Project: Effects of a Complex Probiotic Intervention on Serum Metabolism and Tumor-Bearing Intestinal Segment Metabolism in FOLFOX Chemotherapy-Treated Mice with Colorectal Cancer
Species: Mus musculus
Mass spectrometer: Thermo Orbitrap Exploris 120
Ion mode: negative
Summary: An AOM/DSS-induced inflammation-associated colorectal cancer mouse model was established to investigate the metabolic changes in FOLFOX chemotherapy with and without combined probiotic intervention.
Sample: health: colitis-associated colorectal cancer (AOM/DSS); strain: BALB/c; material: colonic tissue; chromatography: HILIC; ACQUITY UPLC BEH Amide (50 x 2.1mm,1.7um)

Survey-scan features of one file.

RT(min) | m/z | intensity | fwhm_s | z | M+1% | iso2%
3.77 | 102.056 | 7.9e5 | 4 | - | - | -
3.77 | 620.119 | 7.4e5 | 3 | 1 | 22 | -
3.77 | 399.056 | 4.9e5 | 3 | - | - | -
3.77 | 574.100 | 4.7e5 | 3 | - | - | -
3.77 | 552.117 | 4.1e5 | 3 | - | - | -
3.77 | 151.056 | 3.9e5 | 4 | - | - | -
3.77 | 411.078 | 3.8e5 | 4 | - | - | -
3.77 | 421.038 | 3.6e5 | 4 | 1 | 40 | -
3.77 | 468.060 | 3.5e5 | 3 | - | - | -
3.77 | 642.102 | 3.3e5 | 3 | - | - | -
3.77 | 285.012 | 3.1e5 | 3 | - | - | -
3.77 | 487.068 | 3.1e5 | 4 | - | - | -
3.77 | 580.113 | 2.8e5 | 3 | - | - | -
3.77 | 134.049 | 2.7e5 | 4 | - | - | -
3.77 | 503.041 | 2.4e5 | 3 | - | - | -
3.77 | 596.082 | 2.3e5 | 3 | - | - | -
3.77 | 558.131 | 2.1e5 | 3 | - | - | -
3.77 | 334.006 | 2.1e5 | 5 | - | - | -
3.77 | 107.066 | 2.1e5 | 4 | - | - | -
3.77 | 590.073 | 2.0e5 | 3 | - | - | -
3.77 | 327.107 | 1.9e5 | 3 | - | - | -
3.77 | 234.062 | 1.8e5 | 4 | - | - | -
3.77 | 568.090 | 1.8e5 | 3 | - | - | -
3.77 | 490.042 | 1.8e5 | 3 | - | - | -
3.77 | 316.042 | 1.3e5 | 4 | - | - | -
3.77 | 572.182 | 1.2e5 | 3 | - | - | -
3.77 | 147.042 | 1.2e5 | 3 | - | - | -
3.77 | 427.051 | 1.2e5 | 3 | - | - | -
3.77 | 245.970 | 1.1e5 | 3 | - | - | -
3.77 | 594.164 | 1.1e5 | 3 | - | - | -
3.77 | 658.075 | 1.1e5 | 3 | 1 | 64 | -
3.77 | 493.081 | 9.9e4 | 3 | - | - | -
3.77 | 602.095 | 9.3e4 | 3 | - | - | -
3.77 | 474.073 | 8.9e4 | 3 | - | - | -
3.77 | 314.095 | 8.8e4 | 4 | - | - | -
3.77 | 327.058 | 8.3e4 | 5 | - | - | -
3.78 | 337.061 | 9.6e5 | 3 | - | - | -
3.78 | 237.036 | 7.8e5 | 4 | - | - | -
3.78 | 136.964 | 6.8e5 | 7 | - | - | -
3.78 | 228.048 | 6.1e5 | 5 | - | - | -
3.78 | 266.004 | 6.0e5 | 5 | - | - | -
3.78 | 343.075 | 5.4e5 | 3 | - | - | -
3.78 | 359.043 | 4.7e5 | 4 | - | - | -
3.78 | 331.054 | 3.0e5 | 3 | - | - | -
3.78 | 353.036 | 2.9e5 | 3 | - | - | -
3.78 | 365.057 | 2.8e5 | 4 | - | - | -
3.78 | 404.103 | 2.6e5 | 5 | - | - | -
3.78 | 375.017 | 2.4e5 | 4 | - | - | -
3.78 | 160.024 | 2.0e5 | 4 | - | - | -
3.78 | 381.029 | 2.0e5 | 5 | - | - | -
3.78 | 272.017 | 1.8e5 | 5 | - | - | -
3.78 | 244.013 | 1.7e5 | 5 | - | - | -
3.78 | 506.097 | 1.5e5 | 3 | - | - | -
3.78 | 184.001 | 1.4e5 | 5 | - | - | -
3.78 | 528.079 | 1.3e5 | 3 | - | - | -
3.78 | 488.160 | 1.3e5 | 3 | - | - | -
3.78 | 246.996 | 1.1e5 | 5 | - | - | -
3.78 | 441.046 | 1.1e5 | 3 | - | - | -
3.79 | 256.044 | 4.4e5 | 5 | - | - | -
3.79 | 332.033 | 4.3e5 | 5 | - | - | -
3.79 | 253.004 | 2.9e5 | 4 | - | - | -
3.79 | 236.004 | 2.6e5 | 17 | - | - | -
3.79 | 228.036 | 2.1e5 | 5 | - | - | -
3.79 | 241.011 | 1.8e5 | 3 | - | - | -
3.79 | 348.006 | 1.8e5 | 5 | - | - | -
3.79 | 268.978 | 1.4e5 | 4 | - | - | -
3.79 | 310.038 | 1.2e5 | 5 | - | - | -
3.79 | 338.046 | 1.1e5 | 5 | - | - | -
3.79 | 287.985 | 1.1e5 | 5 | - | - | -
3.79 | 457.021 | 1.1e5 | 3 | - | - | -
3.79 | 326.015 | 1.1e5 | 4 | - | - | -
3.79 | 392.040 | 9.3e4 | 3 | - | - | -
3.79 | 259.018 | 8.9e4 | 5 | - | - | -
3.79 | 290.022 | 8.6e4 | 3 | - | - | -
3.79 | 350.981 | 8.4e4 | 4 | - | - | -
3.79 | 388.000 | 8.3e4 | 5 | - | - | -
3.80 | 335.065 | 1.7e5 | 3 | - | - | -
3.80 | 247.092 | 1.6e5 | 5 | - | - | -
3.80 | 414.035 | 1.6e5 | 5 | - | - | -
3.80 | 335.007 | 1.1e5 | 5 | - | - | -
3.80 | 413.045 | 9.8e4 | 3 | - | - | -
3.81 | 301.064 | 7.0e5 | 4 | 1 | 11 | -
3.81 | 369.066 | 3.5e5 | 3 | - | - | -
3.81 | 203.030 | 2.0e5 | 3 | - | - | -
3.81 | 270.001 | 1.8e5 | 4 | - | - | -
3.81 | 388.108 | 1.7e5 | 3 | - | - | -
3.81 | 246.980 | 1.5e5 | 14 | - | - | -
3.81 | 345.014 | 1.1e5 | 13 | - | - | -
3.81 | 317.038 | 8.3e4 | 3 | - | - | -
3.81 | 189.012 | 8.2e4 | 10 | - | - | -
3.81 | 430.009 | 8.2e4 | 5 | - | - | -
3.82 | 323.045 | 3.1e5 | 4 | - | - | -
3.82 | 345.029 | 2.2e5 | 5 | - | - | -
3.82 | 307.079 | 2.0e5 | 13 | - | - | -
3.82 | 317.026 | 1.6e5 | 14 | - | - | -
3.82 | 391.049 | 1.3e5 | 3 | - | - | -
3.82 | 299.064 | 1.3e5 | 6 | - | - | -
3.82 | 133.006 | 1.3e5 | 6 | - | - | -
3.82 | 361.002 | 1.2e5 | 3 | - | - | -
3.82 | 320.992 | 1.2e5 | 7 | - | - | -
3.82 | 329.060 | 1.1e5 | 3 | - | - | -
3.82 | 372.024 | 1.0e5 | 5 | - | - | -
3.82 | 285.048 | 9.9e4 | 6 | - | - | -
3.82 | 339.020 | 9.2e4 | 3 | - | - | -
3.83 | 287.048 | 1.1e6 | 5 | 1 | 9 | -
3.83 | 214.995 | 5.9e5 | 3 | - | - | -
3.83 | 318.017 | 4.5e5 | 6 | 1 | 8 | -
3.83 | 154.011 | 4.2e5 | 8 | - | - | -
3.83 | 214.033 | 4.0e5 | 7 | - | - | -
3.83 | 382.099 | 3.5e5 | 3 | - | - | -
3.83 | 309.030 | 3.1e5 | 4 | - | - | -
3.83 | 331.013 | 2.5e5 | 4 | - | - | -
3.83 | 238.988 | 2.5e5 | 6 | - | - | -
3.83 | 333.991 | 2.2e5 | 8 | - | - | -
3.83 | 218.967 | 1.9e5 | 3 | - | - | -
3.83 | 400.020 | 1.5e5 | 6 | - | - | -
3.83 | 346.986 | 1.4e5 | 4 | - | - | -
3.83 | 303.022 | 1.3e5 | 4 | - | - | -
3.83 | 415.993 | 1.3e5 | 6 | - | - | -
3.83 | 336.965 | 1.1e5 | 6 | - | - | -
3.83 | 312.000 | 1.1e5 | 6 | - | - | -
3.83 | 325.004 | 1.1e5 | 5 | - | - | -
3.83 | 394.003 | 8.9e4 | 6 | - | - | -
3.83 | 373.984 | 8.4e4 | 5 | - | - | -
3.85 | 318.058 | 8.6e5 | 6 | 1 | 9 | -
3.85 | 300.048 | 6.3e5 | 8 | 1 | 15 | 23
3.85 | 251.988 | 5.7e5 | 7 | 1 | 10 | -
3.85 | 223.019 | 3.1e5 | 18 | - | - | -
3.85 | 317.074 | 2.3e5 | 6 | - | - | -
3.85 | 305.022 | 2.2e5 | 13 | - | - | -
3.85 | 214.020 | 2.0e5 | 8 | - | - | -
3.85 | 288.032 | 1.7e5 | 5 | - | - | -
3.85 | 267.985 | 1.5e5 | 3 | - | - | -
3.85 | 229.997 | 1.3e5 | 8 | - | - | -
3.85 | 387.024 | 1.3e5 | 14 | - | - | -
3.85 | 296.023 | 1.2e5 | 7 | - | - | -
3.85 | 273.970 | 1.1e5 | 6 | - | - | -
3.85 | 400.061 | 1.1e5 | 8 | - | - | -
3.85 | 263.011 | 1.0e5 | 15 | - | - | -
3.85 | 378.026 | 9.3e4 | 6 | - | - | -
3.85 | 254.963 | 9.2e4 | 7 | - | - | -
3.86 | 349.053 | 4.6e5 | 6 | 1 | 11 | -
3.86 | 217.991 | 4.2e5 | 8 | - | - | -
3.86 | 395.082 | 3.8e5 | 3 | - | - | -
3.86 | 71.013 | 2.4e5 | 12 | - | - | -
3.86 | 241.022 | 1.9e5 | 3 | - | - | -
3.86 | 268.022 | 1.5e5 | 8 | - | - | -
3.86 | 402.997 | 9.3e4 | 9 | - | - | -
3.87 | 322.066 | 6.6e5 | 3 | - | - | -
3.87 | 217.082 | 5.4e5 | 3 | - | - | -
3.87 | 373.100 | 5.0e5 | 3 | - | - | -
3.87 | 303.059 | 5.0e5 | 3 | - | - | -
3.87 | 404.069 | 3.9e5 | 3 | - | - | -
3.87 | 338.040 | 3.4e5 | 3 | - | - | -
3.87 | 417.064 | 2.8e5 | 3 | - | - | -
3.87 | 240.063 | 2.2e5 | 3 | - | - | -
3.87 | 286.032 | 2.2e5 | 8 | - | - | -
3.87 | 304.043 | 1.3e5 | 7 | - | - | -
3.87 | 168.042 | 1.1e5 | 3 | - | - | -
3.88 | 283.027 | 2.9e5 | 14 | - | - | -
3.88 | 365.030 | 1.8e5 | 14 | 1 | 32 | -
3.88 | 344.957 | 9.4e4 | 12 | - | - | -
3.89 | 346.054 | 6.2e5 | 5 | 1 | 10 | -
3.89 | 353.035 | 4.3e5 | 3 | - | - | -
3.89 | 282.994 | 3.8e5 | 3 | - | - | -
3.89 | 375.017 | 2.0e5 | 3 | - | - | -
3.89 | 203.022 | 1.9e5 | 57 | - | - | -
3.89 | 235.972 | 1.9e5 | 3 | - | - | -
3.89 | 277.999 | 1.6e5 | 13 | - | - | -
3.89 | 428.058 | 1.1e5 | 5 | - | - | -
3.90 | 302.001 | 6.2e5 | 5 | - | - | -
3.90 | 317.975 | 4.1e5 | 5 | - | - | -
3.90 | 143.991 | 3.7e5 | 14 | - | - | -
3.90 | 211.012 | 2.8e5 | 3 | - | - | -
3.90 | 328.057 | 2.7e5 | 10 | - | - | -
3.90 | 240.870 | 2.1e5 | 14 | - | - | -
3.90 | 299.005 | 2.1e5 | 14 | - | - | -
3.90 | 237.870 | 1.8e5 | 10 | - | - | -
3.90 | 238.869 | 1.7e5 | 11 | - | - | -
3.90 | 332.110 | 1.5e5 | 5 | - | - | -
3.90 | 384.004 | 1.5e5 | 5 | - | - | -
3.90 | 234.871 | 1.5e5 | 6 | - | - | -
3.90 | 247.989 | 1.2e5 | 10 | - | - | -
3.90 | 463.008 | 1.0e5 | 12 | - | - | -
3.90 | 242.872 | 9.4e4 | 10 | - | - | -
3.90 | 236.869 | 9.0e4 | 6 | - | - | -
3.91 | 254.014 | 1.0e6 | 16 | - | - | -
3.91 | 233.077 | 9.6e5 | 4 | 1 | 10 | -
3.91 | 308.055 | 7.4e5 | 3 | - | - | -
3.91 | 243.098 | 1.3e5 | 3 | - | - | -
3.91 | 225.050 | 1.1e5 | 6 | - | - | -
3.91 | 255.059 | 1.0e5 | 3 | - | - | -
3.91 | 239.870 | 1.0e5 | 8 | - | - | -
3.93 | 274.103 | 5.5e5 | 3 | - | - | -
3.93 | 203.067 | 5.2e5 | 6 | - | - | -
3.93 | 413.057 | 3.9e5 | 3 | - | - | -
3.93 | 435.039 | 2.6e5 | 3 | - | - | -
3.93 | 399.979 | 2.4e5 | 6 | - | - | -
3.93 | 272.088 | 2.1e5 | 5 | - | - | -
3.93 | 358.989 | 1.3e5 | 4 | - | - | -
3.93 | 457.020 | 1.3e5 | 3 | - | - | -
3.93 | 451.013 | 1.1e5 | 4 | - | - | -
3.93 | 429.031 | 1.0e5 | 3 | - | - | -
3.93 | 244.006 | 9.8e4 | 9 | - | - | -
3.93 | 316.053 | 9.4e4 | 3 | - | - | -
3.93 | 587.102 | 9.2e4 | 4 | - | - | -
3.93 | 526.029 | 8.7e4 | 4 | - | - | -
3.93 | 542.002 | 8.4e4 | 4 | - | - | -
3.94 | 539.064 | 9.0e5 | 3 | 1 | 15 | -
3.94 | 295.993 | 8.5e5 | 5 | 1 | 7 | 6
3.94 | 517.082 | 8.1e5 | 3 | 1 | 13 | -
3.94 | 219.061 | 7.4e5 | 3 | - | - | -
3.94 | 343.015 | 6.5e5 | 5 | - | - | -
3.94 | 362.022 | 6.3e5 | 5 | 1 | 9 | -
3.94 | 377.997 | 5.2e5 | 5 | - | - | -
3.94 | 561.047 | 5.0e5 | 3 | - | - | -
3.94 | 202.035 | 4.7e5 | 3 | - | - | -
3.94 | 364.996 | 3.4e5 | 5 | - | - | -
3.94 | 235.991 | 3.0e5 | 6 | - | - | -
3.94 | 444.026 | 2.8e5 | 5 | - | - | -
3.94 | 323.027 | 2.4e5 | 3 | - | - | -
3.94 | 583.028 | 2.2e5 | 3 | - | - | -
3.94 | 577.020 | 2.2e5 | 3 | - | - | -
3.94 | 555.038 | 2.0e5 | 3 | - | - | -
3.94 | 370.014 | 1.9e5 | 6 | - | - | -
3.94 | 340.027 | 1.9e5 | 4 | - | - | -
3.94 | 380.970 | 1.8e5 | 5 | - | - | -
3.94 | 460.000 | 1.6e5 | 4 | - | - | -
3.94 | 599.002 | 1.6e5 | 3 | - | - | -
3.94 | 438.007 | 1.4e5 | 4 | - | - | -
3.94 | 327.000 | 1.4e5 | 3 | - | - | -
3.94 | 391.996 | 1.2e5 | 5 | - | - | -
3.94 | 362.010 | 1.1e5 | 6 | - | - | -
3.94 | 393.971 | 1.1e5 | 3 | - | - | -
3.94 | 565.120 | 1.1e5 | 4 | - | - | -
3.94 | 415.953 | 1.0e5 | 3 | - | - | -
3.94 | 520.011 | 9.7e4 | 4 | - | - | -
3.94 | 447.000 | 9.6e4 | 4 | - | - | -
3.94 | 681.005 | 9.0e4 | 3 | - | - | -
3.95 | 236.987 | 1.1e6 | 8 | - | - | -
3.95 | 421.026 | 1.0e6 | 3 | 1 | 20 | -
3.95 | 226.011 | 7.5e5 | 3 | - | - | -
3.95 | 304.060 | 7.5e5 | 15 | 1 | 12 | -
3.95 | 244.022 | 6.0e5 | 3 | - | - | -
3.95 | 260.088 | 5.1e5 | 5 | - | - | -
3.95 | 226.995 | 3.8e5 | 7 | - | - | -
3.95 | 247.994 | 3.2e5 | 3 | - | - | -
3.95 | 680.072 | 2.9e5 | 3 | - | - | -
3.95 | 320.055 | 2.7e5 | 5 | - | - | -
3.95 | 437.000 | 2.7e5 | 3 | - | - | -
3.95 | 580.131 | 2.3e5 | 3 | - | - | -
3.95 | 375.057 | 2.2e5 | 3 | - | - | -
3.95 | 367.054 | 1.5e5 | 6 | - | - | -
3.95 | 602.113 | 1.4e5 | 3 | - | - | -
3.95 | 485.056 | 1.4e5 | 3 | - | - | -
3.95 | 507.039 | 1.2e5 | 3 | - | - | -
3.95 | 279.034 | 9.1e4 | 12 | - | - | -
3.95 | 263.967 | 9.1e4 | 3 | - | - | -
3.96 | 307.114 | 1.7e5 | 4 | - | - | -
3.96 | 356.170 | 1.3e5 | 14 | - | - | -
3.96 | 560.138 | 1.0e5 | 3 | - | - | -
3.96 | 441.046 | 8.8e4 | 3 | - | - | -
3.97 | 235.953 | 1.1e6 | 8 | - | - | -
3.97 | 343.068 | 5.9e5 | 4 | 1 | 13 | -
3.97 | 172.957 | 2.6e5 | 13 | - | - | -
3.97 | 154.947 | 2.0e5 | 13 | - | - | -
3.97 | 407.011 | 1.6e5 | 3 | - | - | -
3.97 | 381.007 | 1.6e5 | 14 | - | - | -
3.97 | 359.042 | 1.6e5 | 3 | - | - | -
3.97 | 236.952 | 1.4e5 | 8 | - | - | -
3.97 | 425.071 | 1.2e5 | 3 | - | - | -
3.97 | 237.950 | 8.2e4 | 7 | - | - | -
3.98 | 96.969 | 4.5e5 | 14 | - | - | -
3.98 | 385.029 | 3.8e5 | 3 | - | - | -
3.98 | 367.018 | 3.6e5 | 3 | - | - | -
3.98 | 188.019 | 3.4e5 | 3 | - | - | -
3.98 | 331.042 | 3.0e5 | 3 | - | - | -
3.98 | 173.965 | 2.3e5 | 7 | - | - | -
3.99 | 314.964 | 1.2e6 | 3 | 1 | 11 | -
3.99 | 270.985 | 8.2e5 | 2 | - | - | -
3.99 | 257.006 | 6.5e5 | 5 | - | - | -
3.99 | 315.011 | 6.0e5 | 9 | - | - | -
3.99 | 316.043 | 5.8e5 | 3 | - | - | -
3.99 | 313.968 | 2.9e5 | 3 | - | - | -
3.99 | 537.095 | 2.6e5 | 2 | - | - | -
3.99 | 399.968 | 2.3e5 | 3 | - | - | -
3.99 | 330.021 | 2.0e5 | 5 | - | - | -
3.99 | 130.014 | 1.5e5 | 4 | - | - | -
3.99 | 174.004 | 1.0e5 | 5 | - | - | -
3.99 | 180.990 | 9.2e4 | 4 | - | - | -
4.01 | 419.053 | 6.3e5 | 3 | - | - | -
4.01 | 356.004 | 6.2e5 | 3 | - | - | -
4.01 | 377.986 | 4.6e5 | 3 | - | - | -
4.01 | 154.974 | 3.4e5 | 4 | - | - | -
4.01 | 306.856 | 2.7e5 | 7 | - | - | -
4.01 | 251.979 | 2.3e5 | 4 | - | - | -
4.01 | 178.950 | 2.3e5 | 3 | - | - | -
4.01 | 334.993 | 2.0e5 | 4 | - | - | -
4.01 | 497.935 | 2.0e5 | 3 | - | - | -
4.01 | 415.942 | 1.1e5 | 3 | - | - | -
4.01 | 513.909 | 1.0e5 | 3 | - | - | -
4.01 | 273.960 | 9.3e4 | 5 | - | - | -
4.01 | 254.948 | 8.4e4 | 3 | - | - | -
4.02 | 232.882 | 9.0e5 | 3 | - | - | -
4.02 | 352.831 | 7.4e5 | 3 | - | - | -
4.02 | 200.944 | 7.0e5 | 5 | - | - | -
4.02 | 298.980 | 6.8e5 | 4 | - | - | -
4.02 | 456.806 | 6.2e5 | 3 | - | - | -
4.02 | 270.924 | 5.8e5 | 3 | - | - | -
4.02 | 472.780 | 5.6e5 | 3 | - | - | -
4.02 | 402.027 | 5.4e5 | 3 | - | - | -
4.02 | 238.890 | 5.4e5 | 3 | - | - | -
4.02 | 288.986 | 4.7e5 | 3 | - | - | -
4.02 | 218.904 | 3.9e5 | 3 | - | - | -
4.02 | 181.937 | 3.9e5 | 5 | - | - | -
4.02 | 178.963 | 3.9e5 | 4 | - | - | -
4.02 | 314.875 | 3.9e5 | 3 | - | - | -
4.02 | 404.042 | 3.7e5 | 4 | - | - | -
4.02 | 260.872 | 3.7e5 | 3 | - | - | -
4.02 | 330.891 | 3.5e5 | 3 | - | - | -
4.02 | 253.913 | 3.5e5 | 3 | - | - | -
4.02 | 218.943 | 3.3e5 | 3 | - | - | -
4.02 | 118.942 | 3.3e5 | 4 | - | - | -
4.02 | 563.122 | 2.9e5 | 3 | - | - | -
4.02 | 276.846 | 2.9e5 | 3 | - | - | -
4.02 | 358.839 | 2.8e5 | 3 | - | - | -
4.02 | 98.964 | 2.8e5 | 3 | - | - | -
4.02 | 374.812 | 2.7e5 | 3 | - | - | -
4.02 | 265.973 | 2.6e5 | 3 | - | - | -
4.02 | 348.901 | 2.6e5 | 3 | - | - | -
4.02 | 97.959 | 2.5e5 | 3 | - | - | -
4.02 | 254.864 | 2.2e5 | 3 | - | - | -
4.02 | 338.852 | 2.1e5 | 3 | - | - | -
4.02 | 260.953 | 1.8e5 | 6 | - | - | -
4.02 | 271.937 | 1.5e5 | 7 | - | - | -
4.02 | 238.878 | 1.2e5 | 3 | - | - | -
4.02 | 328.885 | 1.2e5 | 3 | - | - | -
4.02 | 220.939 | 1.1e5 | 3 | - | - | -
4.02 | 426.024 | 1.0e5 | 3 | - | - | -
4.02 | 371.927 | 9.4e4 | 3 | - | - | -
4.02 | 234.879 | 9.0e4 | 3 | - | - | -
4.02 | 342.875 | 8.5e4 | 3 | - | - | -
4.02 | 391.925 | 8.4e4 | 3 | - | - | -
4.02 | 292.820 | 8.3e4 | 3 | - | - | -
4.03 | 283.980 | 1.0e6 | 3 | - | - | -
4.03 | 136.964 | 6.9e5 | 3 | - | - | -
4.03 | 313.003 | 5.9e5 | 8 | 1 | 9 | -
4.03 | 312.854 | 4.8e5 | 6 | - | - | -
4.03 | 352.044 | 4.2e5 | 2 | - | - | -
4.03 | 269.942 | 4.0e5 | 8 | - | - | -
4.03 | 177.003 | 3.9e5 | 8 | - | - | -
4.03 | 310.853 | 3.7e5 | 5 | - | - | -
4.03 | 348.915 | 3.6e5 | 7 | - | - | -
4.03 | 309.855 | 3.4e5 | 4 | - | - | -
4.03 | 317.027 | 3.1e5 | 8 | - | - | -
4.03 | 282.947 | 2.9e5 | 5 | - | - | -
4.03 | 314.945 | 2.7e5 | 3 | - | - | -
4.03 | 298.921 | 2.6e5 | 5 | - | - | -
4.03 | 208.937 | 2.4e5 | 4 | - | - | -
4.03 | 308.854 | 2.1e5 | 7 | - | - | -
4.03 | 311.855 | 2.0e5 | 5 | - | - | -
4.03 | 392.922 | 1.9e5 | 3 | - | - | -
4.03 | 314.857 | 1.9e5 | 8 | - | - | -
4.03 | 312.985 | 1.9e5 | 8 | - | - | -
4.03 | 353.028 | 1.7e5 | 5 | - | - | -
4.03 | 251.957 | 1.5e5 | 3 | - | - | -
4.03 | 313.949 | 1.3e5 | 3 | - | - | -
4.03 | 272.935 | 1.2e5 | 4 | - | - | -
4.03 | 254.990 | 1.2e5 | 4 | - | - | -
4.03 | 300.995 | 1.1e5 | 3 | - | - | -
4.03 | 358.850 | 1.0e5 | 3 | - | - | -
4.03 | 258.001 | 9.4e4 | 6 | - | - | -
4.03 | 301.895 | 9.3e4 | 5 | - | - | -
4.03 | 330.969 | 8.7e4 | 4 | - | - | -
4.04 | 366.925 | 7.3e5 | 8 | 1 | 22 | -
4.04 | 337.033 | 6.9e5 | 4 | - | - | -
4.04 | 272.882 | 5.9e5 | 8 | - | - | -
4.04 | 168.006 | 2.9e5 | 6 | - | - | -
4.04 | 195.905 | 2.8e5 | 11 | - | - | -
4.04 | 189.051 | 2.0e5 | 3 | - | - | -
4.04 | 276.930 | 1.8e5 | 8 | - | - | -
4.04 | 365.929 | 1.7e5 | 7 | - | - | -
4.04 | 347.037 | 1.7e5 | 4 | - | - | -
4.04 | 274.103 | 1.5e5 | 3 | - | - | -
4.04 | 210.910 | 1.4e5 | 5 | - | - | -
4.04 | 273.882 | 1.2e5 | 8 | - | - | -
4.04 | 238.900 | 8.6e4 | 7 | - | - | -
4.05 | 202.025 | 1.6e5 | 59 | - | - | -
4.05 | 192.911 | 1.0e5 | 8 | - | - | -
4.05 | 266.939 | 1.0e5 | 3 | - | - | -
4.06 | 192.987 | 1.5e5 | 8 | - | - | -
4.08 | 431.025 | 9.9e5 | 3 | - | - | -
4.08 | 418.035 | 6.1e5 | 3 | - | - | -
4.08 | 153.990 | 6.0e5 | 5 | - | - | -
4.08 | 453.006 | 5.9e5 | 3 | - | - | -
4.08 | 158.993 | 4.6e5 | 14 | - | - | -
4.08 | 85.029 | 4.3e5 | 3 | - | - | -
4.08 | 290.965 | 3.0e5 | 6 | - | - | -
4.08 | 303.011 | 2.4e5 | 3 | - | - | -
4.08 | 468.980 | 2.1e5 | 2 | - | - | -
